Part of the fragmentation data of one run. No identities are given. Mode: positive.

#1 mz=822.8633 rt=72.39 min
191.1996   5
495.5020   4
521.4867   8
523.4584   50
537.6258   10
549.5308   100
550.5294   8
551.5034   82
563.4942   16
565.5750   7
577.5522   36
650.8391   4
681.6357   5
715.8401   5
734.8959   7
739.9746   6
751.8175   5
753.9429   7
757.7155   18
759.9631   4
764.7073   4
766.8320   5
769.9055   11
771.8853   6
774.1045   4
787.8984   13
804.8411   33
805.7241   14

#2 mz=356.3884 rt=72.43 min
338.3840   100
339.4539   11

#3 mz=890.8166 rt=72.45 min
535.5164   3
563.5678   16
565.5764   2
577.5681   40
589.6442   13
591.5969   100
592.2712   2
603.5983   25
605.6136   22
617.6144   29
619.6014   9
631.6221   9
645.6091   3
873.2598   2
873.9091   18

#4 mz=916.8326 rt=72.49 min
561.5807   3
577.6533   4
589.6230   16
591.6227   7
603.6302   54
605.6350   3
615.6991   4
617.6431   100
619.6485   4
629.6739   4
631.6696   19
643.6430   6
645.6923   7
659.7072   2
881.8778   3
899.9303   33

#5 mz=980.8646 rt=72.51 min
577.5551   4
603.6046   7
629.6794   9
631.6482   23
634.6796   3
635.6661   3
653.6326   20
655.6422   7
657.6644   3
659.6567   3
679.7075   3
681.6554   30
683.6828   3
707.6589   5
945.9229   8
963.9410   100

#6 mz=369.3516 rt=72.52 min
95.0855   7
97.1012   3
109.1013   10
119.0856   3
121.1014   5
123.1171   5
133.1014   4
135.1171   15
147.1172   21
149.1328   7
161.1329   18
163.1484   4
175.1486   8
189.1643   5
201.1642   4
203.1800   6
205.1955   3
215.1800   8
217.1952   3
229.1956   4
233.2269   5
243.2112   8
247.2427   3
257.2270   6
259.2425   8
273.2583   5
287.2739   6
369.3524   100

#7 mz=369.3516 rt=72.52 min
95.1336   12
109.1298   13
135.1333   55
147.1253   51
149.1569   31
161.1926   79
163.2069   14
175.1894   38
189.1872   49
201.2328   16
203.2007   53
205.2264   19
215.2230   45
217.1978   27
219.2087   25
229.1941   41
233.2262   67
243.2702   100
247.2538   29
257.2649   59
259.2384   65
261.2585   13
271.2626   12
273.2684   50
285.2602   24
287.3303   74
299.3607   13
313.3141   20

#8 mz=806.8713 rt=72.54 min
507.5403   2
535.5796   7
549.6158   2
608.8067   7
731.1033   4
731.8931   7
743.8384   3
748.8575   3
753.9138   25
770.7989   4
771.9421   86
788.0182   6
789.0498   46
789.9501   100

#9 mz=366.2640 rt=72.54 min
94.9225   4
197.0600   100
280.7799   5
321.3019   5
324.7171   4
366.2639   11

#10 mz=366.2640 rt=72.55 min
113.0564   8
135.1687   10
173.2113   12
180.1896   13
197.1995   31
198.2238   23
204.2272   17
236.7348   13
250.2711   8
259.0068   7
268.2303   13
292.2315   8
295.3373   11
296.3568   12
303.2686   15
305.2042   12
306.2697   14
308.3112   24
309.0640   89
311.2166   12
320.3398   25
321.6559   17
322.3538   8
323.2567   13
331.3465   42
339.9696   51
348.3651   100
349.4326   70

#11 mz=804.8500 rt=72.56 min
227.1522   4
241.1503   5
269.2300   7
283.2273   6
297.2290   8
311.2763   8
325.3422   7
339.2861   6
353.3054   7
367.2802   7
381.4699   5
395.2091   6
409.3068   7
423.5134   5
437.4050   4
451.3651   6
465.4240   5
479.4720   5
493.5400   5
535.5266   4
619.6877   3
647.5937   3
751.9186   5
768.9219   4
769.8884   45
786.0245   6
787.0560   35
787.9052   100

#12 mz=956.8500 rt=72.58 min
603.6711   3
604.6588   8
605.6674   13
606.6754   20
607.6771   15
627.6636   3
628.6711   5
629.6438   5
630.6895   2
631.6861   4
632.6841   8
633.6879   8
634.7116   2
635.7195   2
653.6555   5
654.6671   16
655.6761   23
656.6949   22
657.6734   20
663.7607   2
682.6971   4
683.6944   4
688.7578   2
689.7849   2
921.0501   2
921.9695   9
939.0090   37
939.9871   100

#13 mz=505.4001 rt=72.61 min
111.0260   45
123.0846   21
125.1657   42
174.0990   28
193.0963   52
235.1227   47
238.8254   50
253.1022   92
264.2423   23
283.0122   32
315.7485   28
319.2525   38
367.1016   46
379.2746   25
380.9456   21
381.6873   29
387.0650   20
420.4596   21
445.5065   66
447.4846   39
462.1752   32
463.4771   100
469.6838   19
470.4792   21
478.5241   27
493.1530   20
495.4346   47
497.0639   18

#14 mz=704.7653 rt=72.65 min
184.0207   5
255.1454   3
284.2690   31
320.3537   2
326.3604   5
340.4080   37
380.4509   10
392.4619   2
606.8674   2
644.9757   3
668.9515   4
669.8444   11
674.7658   3
676.9253   3
685.7644   2
686.8210   39
687.8273   100

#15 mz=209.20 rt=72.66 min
149.0484   100
167.0465   46
182.2245   11
191.0541   78

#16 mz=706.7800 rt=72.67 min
184.1049   4
356.4426   15
671.8522   3
688.7723   24
689.8375   100

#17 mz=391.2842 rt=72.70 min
71.0835   14
113.0999   26
149.0101   100
167.0244   19
261.0201   14
279.1563   83
373.2766   2

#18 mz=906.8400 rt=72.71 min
549.5709   3
550.5679   7
551.5697   6
577.6217   17
578.6047   43
579.5651   39
603.6990   10
604.7105   36
605.6890   67
606.6720   100
607.5840   99
631.7044   6
632.6810   25
633.6429   34
634.6685   7
635.6620   8
660.7194   9
661.6931   11
871.9458   2
889.1671   6
889.9391   33

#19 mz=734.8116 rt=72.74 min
141.1727   2
183.1690   3
184.0424   8
300.3062   4
356.4250   3
370.4049   4
536.6896   9
632.8992   2
646.8224   6
650.8149   5
715.9050   6
717.0358   32
717.8561   100

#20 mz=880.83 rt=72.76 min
524.6432   4
525.5887   3
551.6336   15
552.6063   13
553.6213   13
577.6566   22
578.6735   74
579.6550   99
580.6517   71
581.6140   69
605.7107   20
606.6919   70
607.6296   100
608.6672   2
609.6187   2
634.7160   6
635.6845   9
863.1226   4
863.9617   17

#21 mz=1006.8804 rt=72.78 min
623.5966   2
627.6234   3
629.7036   2
631.6866   5
651.6215   10
653.7025   3
655.6651   13
657.6615   12
659.6810   17
679.6530   13
681.6524   2
683.7498   7
685.7200   10
687.7216   28
705.6855   13
707.6669   17
733.7116   4
735.7241   2
971.9627   7
989.9303   100

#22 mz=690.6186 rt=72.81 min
369.3699   100
672.7949   10
673.6766   11

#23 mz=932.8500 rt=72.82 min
575.5534   3
576.5729   9
577.5870   9
578.6105   4
579.5924   3
602.6030   3
603.6310   38
604.5994   68
605.5854   64
606.6008   9
607.6182   8
629.6374   4
630.6748   9
631.7196   39
632.6794   95
633.6334   100
634.6312   5
635.7116   4
658.6766   6
659.6970   14
660.6969   26
661.6802   32
897.9464   6
915.1099   16
915.9517   56

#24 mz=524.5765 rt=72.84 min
118.1228   2
160.1699   2
202.2171   2
268.3002   4
282.3159   100
286.3108   12
296.3316   4
300.3264   24
338.3785   5
352.3946   3
436.4879   20
454.4987   3
524.5773   69

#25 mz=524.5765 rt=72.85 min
160.2000   2
272.2939   3
282.3287   100
286.3231   28
300.3363   62
310.3539   3
328.3685   4
352.4208   6
354.4279   3
357.4264   2
358.4209   2
370.4091   3
436.5329   54
454.5383   8
468.5352   3
492.5782   3
506.6068   9
507.5903   3

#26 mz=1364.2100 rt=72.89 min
723.9657   34
736.9027   22
737.9918   19
753.1031   32
764.8943   32
765.8914   32
781.7155   48
785.8057   18
887.9148   24
1043.4097   19
1080.3336   27
1128.4572   18
1188.2888   21
1228.4418   19
1231.7468   18
1247.9042   22
1266.5294   28
1276.3507   20
1287.5105   34
1290.3018   18
1303.5126   27
1304.6879   30
1318.8420   23
1320.3973   37
1327.9612   27
1345.5942   30
1346.5558   100
1355.7207   45

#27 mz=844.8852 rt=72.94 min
520.4427   3
536.6335   57
547.6508   2
576.6283   4
593.1447   5
633.2501   4
659.6067   11
701.8859   4
770.6487   3
786.9420   8
788.2103   3
788.9985   24
792.0018   4
798.9080   4
802.9277   2
809.1646   9
809.9338   16
812.8878   3
817.1779   2
826.9346   73
827.9166   100
828.6199   3

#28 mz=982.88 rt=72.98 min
577.5944   3
601.6054   2
603.6279   23
605.5865   4
627.6982   7
629.6516   4
631.6593   21
655.6425   20
657.6882   5
659.6863   6
681.6941   6
683.6768   56
685.6919   4
687.7600   3
709.7195   4
711.7593   3
947.9556   16
965.9713   100

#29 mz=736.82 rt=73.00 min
356.4354   11
370.4238   2
371.3876   4
372.4175   5
582.6683   2
680.7958   6
701.6313   6
717.8539   4
718.9448   24
719.8600   100

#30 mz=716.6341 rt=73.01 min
193.2043   4
295.3264   4
340.3950   3
369.3865   100
477.6573   4
491.7424   3
505.6036   5
520.5970   4
534.6340   4
547.6923   6
548.7509   3
561.7138   3
575.7159   9
576.7419   3
589.7710   4
590.8132   4
604.8243   4
617.8359   3
618.8470   3
631.9277   4
632.9230   4
645.7737   4
646.8066   3
660.8174   5
686.9016   4
697.8647   22
698.9141   42
699.7587   12

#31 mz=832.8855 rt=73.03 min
125.0002   6
184.0738   100
267.2694   4
548.5741   3
758.8501   2
814.8793   3

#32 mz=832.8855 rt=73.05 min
184.1287   5
739.9613   2
759.0170   5
779.9487   13
797.9449   100
815.0218   15
815.9982   24

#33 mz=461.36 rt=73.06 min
83.0717   8
85.0884   45
97.0775   3
99.0900   53
141.1596   84
149.0705   17
155.0750   62
167.1180   3
288.1569   7
289.1424   100
303.1259   86
307.1919   47
321.2133   37
403.2837   2
419.3171   2
443.4296   10
444.3862   2

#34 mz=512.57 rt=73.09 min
339.3832   3
340.3851   3
356.3892   17
357.3924   89
358.3956   100

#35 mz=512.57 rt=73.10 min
356.4991   21
357.4601   95
358.4309   100

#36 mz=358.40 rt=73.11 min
338.5412   3
339.4563   100
340.4285   28

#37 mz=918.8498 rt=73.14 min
535.5061   2
549.5244   3
563.5465   22
575.5430   4
577.5940   13
579.6346   3
589.5912   4
591.5999   65
593.6396   4
603.6304   18
605.6053   67
617.6339   52
619.6215   100
621.6605   5
631.6525   19
633.6611   33
645.6434   36
647.6672   31
659.6730   23
661.6874   5
673.7105   6
675.6788   3
883.9824   2
900.1274   2
901.3504   8
901.9684   29

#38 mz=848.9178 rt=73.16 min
207.2029   3
217.1692   2
270.2972   2
438.4427   2
521.5436   4
549.4979   50
551.5900   16
563.6901   5
575.6185   35
576.9236   5
577.6115   45
579.6260   3
591.8153   4
592.7067   3
603.7135   11
606.9910   2
773.0744   3
774.0385   4
785.9197   3
793.8342   3
796.0750   26
813.1623   7
814.0641   84
830.9584   48
832.0023   100

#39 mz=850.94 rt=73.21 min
549.5916   4
551.5602   16
576.9495   2
577.6013   26
579.5905   5
605.6038   4
795.8654   3
815.0511   12
815.9509   14
832.9875   100
833.9605   7

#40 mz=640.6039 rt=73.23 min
326.3845   7
353.3984   6
369.4166   5
402.4404   4
619.8350   5
620.8713   6
621.7712   100
622.7571   45
623.6153   11

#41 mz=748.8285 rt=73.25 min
167.1649   2
195.2256   2
197.1437   3
284.3134   2
328.2249   3
342.3730   8
356.3876   4
364.3380   4
370.3855   4
713.9370   5
730.2045   8
731.0850   25
731.8604   100

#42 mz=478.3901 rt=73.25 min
102.1280   27
109.0999   8
164.1904   10
167.9939   100
212.0065   8
277.0552   8
331.9444   7
338.4190   8
451.2063   9
460.2310   13

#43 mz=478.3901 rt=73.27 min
109.1111   4
123.1087   4
137.1069   4
151.1414   5
164.9440   4
167.9979   10
183.1999   7
187.1353   4
194.1670   4
247.2413   4
250.9298   8
311.2826   4
316.9016   6
340.6767   9
349.1546   5
352.3775   6
362.3030   5
391.2941   6
393.7664   4
418.4510   9
433.4913   4
436.8178   4
440.4339   4
443.3069   9
447.3801   9
460.2470   100
461.3036   21
462.2452   9

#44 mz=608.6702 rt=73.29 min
590.7219   100
591.7017   32

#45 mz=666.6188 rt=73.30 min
369.3910   100
520.7226   3
576.6937   6
647.9249   5
648.8709   6
649.8167   9

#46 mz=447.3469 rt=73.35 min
85.0978   32
99.0981   24
141.1315   99
149.0056   8
289.0796   100
307.1840   35

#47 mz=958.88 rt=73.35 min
575.5670   4
577.6183   3
603.5834   53
605.5897   3
631.6183   90
632.2319   2
633.5549   2
657.6674   3
659.6374   100
660.3639   3
685.6665   4
687.6870   45
923.9089   3
941.3027   2
941.9548   37

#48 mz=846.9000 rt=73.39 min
241.1906   3
255.2778   3
296.9991   3
311.3112   4
353.4296   4
367.3109   5
409.5028   3
479.4944   3
493.5082   4
510.7056   4
519.6284   3
547.6182   13
549.6572   5
562.7299   4
575.5600   18
577.6241   4
633.9315   3
661.7375   10
733.8881   4
773.0083   3
788.7530   3
791.0132   3
793.9108   11
810.9276   5
811.9180   67
812.8242   3
828.8995   52
829.8749   100

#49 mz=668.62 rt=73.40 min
165.2074   4
311.2962   9
340.1302   8
368.7782   4
369.4515   39
370.3751   100
416.1992   7
423.5072   4
425.5000   3
493.1857   4
521.5427   4
522.7366   6
542.8945   3
545.0577   3
564.8436   2
578.6961   11
591.8654   3
605.9785   3
608.5852   9
610.7542   4
612.6545   2
632.8591   6
633.7217   3
638.0267   4
650.6177   47
651.8254   18
652.5853   3
659.9250   4

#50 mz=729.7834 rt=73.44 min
165.1418   7
193.2146   4
207.2159   5
281.2777   6
295.3040   6
323.3493   6
337.3956   6
351.4327   11
393.4352   10
407.4969   8
435.5162   8
477.5314   10
491.5676   10
505.6605   10
519.6171   12
533.7283   12
547.7080   11
561.6972   14
575.6767   10
589.7815   12
603.7402   11
617.7516   13
627.8834   4
631.7490   10
645.8075   15
659.8395   14
673.9033   18
711.8824   100

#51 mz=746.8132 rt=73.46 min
184.0976   7
284.3346   4
340.3695   9
605.6089   28
688.8080   2
710.9918   6
711.9184   11
728.0269   3
728.9162   41
729.9041   100

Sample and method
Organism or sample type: Homo sapiens
Instrument: LTQ Orbitrap Velos
Run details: time: 36 h; treatment: mock infection; material: primary human microvascular endothelial cells; extract: MPLEx chloroform phase (lipids); method: lipidomics, positive mode, HSS T3 column, LTQ Orbitrap Velos
Study: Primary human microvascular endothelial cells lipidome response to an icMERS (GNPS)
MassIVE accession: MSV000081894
